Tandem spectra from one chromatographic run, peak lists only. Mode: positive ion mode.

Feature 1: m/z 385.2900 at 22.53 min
```
200.243 33
217.229 74
219.254 71
259.324 55
263.311 39
269.318 38
297.214 33
301.276 68
311.374 65
312.350 37
315.147 47
322.160 45
325.359 162
328.308 44
329.281 144
337.391 50
339.324 96
357.330 84
367.404 1000
368.330 138
```

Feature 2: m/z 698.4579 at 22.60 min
```
184.139 27
477.485 10
515.528 11
557.608 36
578.509 35
586.389 16
599.742 19
600.738 32
611.503 67
613.448 11
621.557 84
634.666 16
635.537 16
639.607 91
640.681 38
642.188 10
648.607 138
649.600 1000
650.231 38
650.873 12
653.609 12
662.535 22
663.687 27
664.648 845
665.425 66
666.624 533
671.139 12
679.866 15
680.655 57
681.551 50
```

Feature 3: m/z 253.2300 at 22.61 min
```
121.117 10
123.130 29
133.094 11
138.166 317
140.174 65
169.187 21
177.208 15
178.184 97
179.179 39
182.010 10
183.181 35
195.189 143
211.136 96
217.231 36
218.198 16
219.259 18
234.189 14
235.268 1000
236.265 362
```

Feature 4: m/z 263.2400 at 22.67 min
```
97.098 385
119.110 115
137.160 472
163.187 926
166.048 55
175.181 621
190.019 88
246.072 1000
247.032 50
```

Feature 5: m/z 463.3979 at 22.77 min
```
95.086 10
98.097 41
109.101 17
123.117 16
140.107 222
153.088 17
154.096 13
195.135 21
197.151 693
217.086 15
223.166 33
237.182 38
265.213 15
277.213 17
279.229 85
280.188 26
309.276 549
335.292 23
349.308 21
351.274 1000
363.248 15
389.338 11
391.354 65
392.314 19
405.334 38
419.248 16
420.255 20
463.401 667
```

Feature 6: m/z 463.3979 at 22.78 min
```
197.209 25
351.411 1000
352.333 31
401.432 13
402.422 22
403.491 14
405.473 51
407.431 13
417.452 25
418.475 96
419.477 31
420.464 37
445.503 180
446.346 64
```

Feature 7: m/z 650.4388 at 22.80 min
```
149.052 37
184.114 1000
307.324 41
496.572 16
587.594 59
589.585 13
590.560 13
592.727 20
605.625 12
618.433 16
632.494 59
633.641 140
642.089 41
```

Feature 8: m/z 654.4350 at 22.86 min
```
285.311 213
286.225 16
309.380 67
341.343 1000
342.244 33
434.468 16
469.687 28
479.571 11
535.689 10
551.189 12
552.382 17
553.504 454
554.575 12
560.517 12
569.658 19
573.723 12
578.824 34
591.649 26
593.427 21
594.485 21
595.668 24
596.723 42
598.596 14
601.444 14
608.240 26
608.976 61
609.601 612
610.544 26
614.959 11
618.523 21
619.719 14
635.737 16
636.673 99
637.616 38
645.154 17
645.787 11
```

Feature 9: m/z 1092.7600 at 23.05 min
```
265.257 10
309.327 503
335.378 40
353.337 84
397.363 30
441.472 69
483.474 12
485.449 35
529.505 26
573.551 17
617.533 19
661.585 13
749.798 12
767.621 44
943.863 11
987.947 23
1032.092 24
1074.421 21
1075.963 1000
1076.855 15
```

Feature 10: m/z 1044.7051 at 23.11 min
```
309.328 447
310.182 15
353.385 24
441.394 25
481.320 13
525.427 13
569.510 17
613.608 20
657.598 15
701.651 12
719.574 42
745.742 13
895.808 12
939.965 21
983.911 33
1027.292 107
1027.946 1000
1028.551 33
```

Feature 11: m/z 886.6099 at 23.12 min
```
415.455 14
437.372 12
543.562 16
587.650 32
631.568 10
781.807 13
825.737 18
869.202 101
869.854 1000
870.664 21
```

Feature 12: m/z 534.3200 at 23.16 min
```
95.086 38
97.101 18
102.092 30
106.918 15
108.089 14
109.101 26
114.091 15
116.107 32
121.101 27
123.117 24
124.081 13
126.021 12
131.070 33
133.086 459
134.089 32
135.117 18
150.154 13
175.095 23
177.112 149
178.116 19
221.138 30
255.227 16
265.164 20
265.252 43
266.254 21
309.279 1000
310.282 589
315.979 12
334.322 16
347.926 23
376.756 12
393.299 226
421.309 27
422.324 63
474.870 54
492.887 27
```

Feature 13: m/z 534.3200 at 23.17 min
```
393.467 916
394.367 22
515.727 18
516.662 30
517.523 20
525.361 1000
526.027 230
```

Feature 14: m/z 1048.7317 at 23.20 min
```
265.222 10
309.344 459
310.273 20
335.384 31
353.375 67
397.342 24
441.445 63
485.383 28
529.497 21
573.493 18
617.531 14
661.686 15
723.623 37
943.874 25
987.926 28
1030.325 10
1031.888 1000
1032.650 21
```

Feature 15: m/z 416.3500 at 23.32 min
```
123.150 30
216.215 43
267.231 28
268.948 29
271.266 34
276.307 39
290.296 41
295.300 56
328.310 33
331.279 31
339.422 37
350.370 37
356.298 156
358.423 173
359.413 53
360.367 66
361.254 123
362.329 29
363.451 49
372.439 85
374.429 62
375.345 32
381.370 96
386.472 73
397.475 278
398.460 1000
399.422 594
400.759 33
```

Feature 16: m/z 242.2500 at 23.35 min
```
50.935 111
92.103 77
109.139 85
127.149 158
157.876 106
167.114 129
177.004 94
188.885 117
198.229 334
201.038 129
213.883 198
225.281 1000
225.905 234
```

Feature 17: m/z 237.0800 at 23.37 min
```
98.096 11
116.968 1000
134.978 105
152.989 31
195.036 807
237.083 24
```

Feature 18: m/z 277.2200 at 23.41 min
```
111.136 151
137.127 47
146.180 20
149.144 79
151.161 95
161.127 26
163.196 188
165.164 77
175.176 1000
177.212 29
179.220 33
203.242 55
217.256 17
```

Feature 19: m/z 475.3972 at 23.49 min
```
209.151 12
321.276 49
322.279 10
363.274 108
364.277 34
403.354 11
460.376 29
461.379 13
475.399 1000
```

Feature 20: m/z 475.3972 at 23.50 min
```
291.317 19
363.448 1000
365.154 25
459.535 12
```

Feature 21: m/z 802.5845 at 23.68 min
```
133.086 109
177.112 21
283.263 1000
```

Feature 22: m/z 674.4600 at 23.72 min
```
184.156 22
349.272 11
476.682 13
489.432 27
508.415 12
527.579 30
533.675 11
544.275 22
545.477 503
551.512 10
561.652 12
562.681 25
576.606 31
583.546 101
584.784 12
599.877 43
601.419 1000
602.215 32
604.101 12
611.609 24
613.089 12
614.473 21
615.495 32
616.778 33
618.141 13
628.457 13
629.725 24
638.784 18
639.689 224
642.547 16
656.807 261
657.635 657
658.743 11
665.840 82
```

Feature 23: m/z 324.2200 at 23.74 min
```
155.020 383
162.181 308
165.216 634
167.044 541
177.017 949
189.210 334
207.210 557
208.198 823
239.268 329
250.310 1000
```

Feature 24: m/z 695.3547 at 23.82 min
```
184.086 87
409.678 71
458.547 67
485.962 69
510.622 83
523.622 76
571.729 103
572.911 81
580.758 106
589.998 71
594.710 171
595.798 144
597.628 307
607.939 108
609.065 71
610.555 82
611.735 67
619.645 128
621.239 100
631.794 440
632.756 346
635.682 116
636.842 68
637.701 229
638.666 178
639.520 255
649.749 83
650.766 75
651.593 74
659.657 102
662.834 128
676.587 267
677.674 1000
678.712 720
679.571 84
687.160 666
```

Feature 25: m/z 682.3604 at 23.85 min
```
393.086 31
525.180 146
581.242 1000
637.304 548
```

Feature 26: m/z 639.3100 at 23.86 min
```
337.022 25
338.025 25
339.030 21
393.086 39
394.089 71
395.091 61
470.121 17
471.122 25
525.181 11
526.184 131
527.185 271
582.245 206
583.248 1000
639.311 144
```

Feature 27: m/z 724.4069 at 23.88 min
```
465.402 93
484.313 151
497.460 101
538.785 96
549.540 99
552.455 112
555.903 134
565.805 127
594.492 127
599.866 82
604.530 162
605.644 90
625.880 772
626.769 280
628.565 97
637.592 740
639.601 201
648.815 140
661.800 185
663.520 152
665.661 158
674.788 201
675.785 794
677.691 80
680.779 80
681.733 266
688.702 90
689.715 374
690.684 575
692.702 354
704.444 85
705.682 109
706.802 866
707.765 1000
708.723 211
716.103 353
```

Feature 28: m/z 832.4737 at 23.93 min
```
195.230 260
201.255 59
256.030 57
279.281 75
295.330 52
323.402 74
355.353 1000
369.364 54
398.454 112
429.387 52
503.393 333
526.752 48
535.614 79
568.621 83
633.001 61
646.940 289
647.897 93
659.573 231
661.535 83
674.508 79
720.843 93
737.796 75
738.436 54
739.423 64
741.767 58
745.839 335
769.440 141
779.802 97
792.113 790
794.599 50
797.748 126
800.870 52
804.272 57
814.843 590
815.640 404
816.429 214
```

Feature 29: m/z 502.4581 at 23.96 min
```
364.418 488
485.554 1000
```

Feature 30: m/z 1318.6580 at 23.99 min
```
357.686 216
402.957 393
422.334 170
502.083 210
682.590 530
725.846 272
741.907 163
750.781 767
789.901 591
795.036 175
854.922 177
864.434 219
887.890 437
922.786 267
935.546 332
969.687 264
997.424 541
1030.329 203
1032.240 496
1036.878 988
1074.025 480
1089.370 217
1101.698 313
1111.265 185
1130.847 191
1155.467 1000
1166.695 162
1176.528 213
1190.466 549
1191.354 181
1207.182 247
1226.732 228
1274.290 325
1284.146 973
1301.368 199
1303.548 184
```

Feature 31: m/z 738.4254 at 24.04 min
```
284.330 657
309.293 68
484.668 84
487.228 62
533.279 109
550.505 59
555.729 68
597.735 90
607.372 73
637.562 469
638.505 408
639.561 860
650.628 65
659.416 87
661.816 69
664.466 119
676.199 212
678.724 61
680.904 238
681.568 160
682.530 157
688.569 73
689.726 151
692.265 75
693.152 143
693.763 933
694.542 67
701.803 64
702.585 96
703.588 153
704.764 139
706.689 168
709.876 115
720.488 1000
721.713 576
730.208 105
```

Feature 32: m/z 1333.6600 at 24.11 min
```
529.046 420
650.430 556
652.590 259
654.672 384
659.254 279
696.441 478
697.629 788
764.381 294
788.612 339
889.745 742
896.439 502
908.742 253
929.696 372
988.617 736
1009.145 428
1106.302 389
1143.816 325
1152.835 284
1162.967 493
1173.233 257
1178.970 273
1194.510 296
1196.180 437
1217.985 294
1236.404 1000
1246.242 861
1272.775 889
1294.790 280
1296.326 327
1297.824 312
1303.591 621
1316.159 929
1317.097 268
1320.716 293
1324.390 399
1328.065 302
```

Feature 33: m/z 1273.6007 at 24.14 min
```
413.251 11
469.355 20
525.321 109
581.422 359
637.491 1000
638.405 18
1256.349 11
1257.343 13
```

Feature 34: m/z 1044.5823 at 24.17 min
```
207.788 23
227.250 42
285.287 29
325.389 37
407.076 27
407.849 33
609.801 32
637.055 23
659.626 56
660.731 31
675.563 32
699.556 39
726.595 93
736.719 44
743.598 35
759.448 36
763.696 24
807.788 28
815.756 24
877.829 78
891.835 72
909.004 25
909.755 23
943.332 71
953.420 32
958.739 24
959.634 39
987.492 45
990.712 26
998.748 33
1004.466 49
1008.912 47
1009.780 139
1026.496 29
1027.794 1000
1028.696 32
```

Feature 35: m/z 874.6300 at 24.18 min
```
90.063 34
95.086 22
109.102 14
117.090 13
131.071 10
133.086 223
134.089 47
175.148 11
177.112 37
283.264 15
309.279 1000
310.282 976
311.285 408
336.298 10
353.304 14
354.308 13
525.162 14
```

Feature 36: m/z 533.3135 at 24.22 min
```
94.911 79
135.133 102
180.046 73
185.773 79
253.741 79
357.853 76
360.401 89
377.302 109
378.305 210
391.323 99
392.324 1000
419.297 191
420.304 841
421.311 134
469.093 115
525.153 171
```

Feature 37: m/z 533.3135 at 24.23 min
```
208.207 23
309.245 40
339.297 20
363.392 20
377.435 120
378.442 60
379.210 18
385.421 17
391.450 338
392.432 1000
393.454 41
401.366 24
419.473 155
420.404 849
421.465 277
446.735 24
448.551 28
471.802 28
472.448 30
473.479 58
475.542 48
476.491 35
477.427 39
487.736 30
488.685 37
491.426 35
497.652 37
501.465 68
509.994 21
514.556 131
515.479 407
516.519 47
517.432 34
522.128 20
524.434 96
525.115 96
```

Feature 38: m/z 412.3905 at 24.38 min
```
149.153 22
219.107 23
221.231 47
222.218 35
227.200 247
265.212 20
273.108 55
282.737 64
301.348 44
309.364 27
327.242 25
335.056 21
335.720 25
337.334 24
338.333 20
340.354 36
348.683 23
355.361 62
356.364 111
357.369 24
376.428 1000
394.481 616
395.428 490
```

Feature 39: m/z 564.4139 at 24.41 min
```
424.470 19
462.559 22
480.548 1000
481.309 77
508.564 453
546.607 51
547.522 29
```

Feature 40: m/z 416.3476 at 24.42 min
```
109.122 31
153.027 32
251.279 23
252.064 30
259.273 35
261.318 37
286.349 51
287.357 29
321.061 27
328.672 42
345.349 29
360.422 111
363.391 30
365.812 24
371.308 226
375.323 30
378.213 29
380.462 177
381.470 191
385.438 34
388.674 49
396.364 30
398.473 1000
399.420 796
408.123 41
```

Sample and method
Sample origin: Homo sapiens
Instrument: LTQ Orbitrap Velos
Study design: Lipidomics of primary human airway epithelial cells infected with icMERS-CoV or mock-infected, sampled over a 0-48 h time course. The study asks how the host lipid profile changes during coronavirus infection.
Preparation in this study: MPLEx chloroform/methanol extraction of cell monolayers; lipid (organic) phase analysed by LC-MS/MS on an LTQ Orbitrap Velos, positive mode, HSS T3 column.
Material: primary human airway epithelial cells
Treatment: icMERS-CoV infection
Time: 12 h
Method: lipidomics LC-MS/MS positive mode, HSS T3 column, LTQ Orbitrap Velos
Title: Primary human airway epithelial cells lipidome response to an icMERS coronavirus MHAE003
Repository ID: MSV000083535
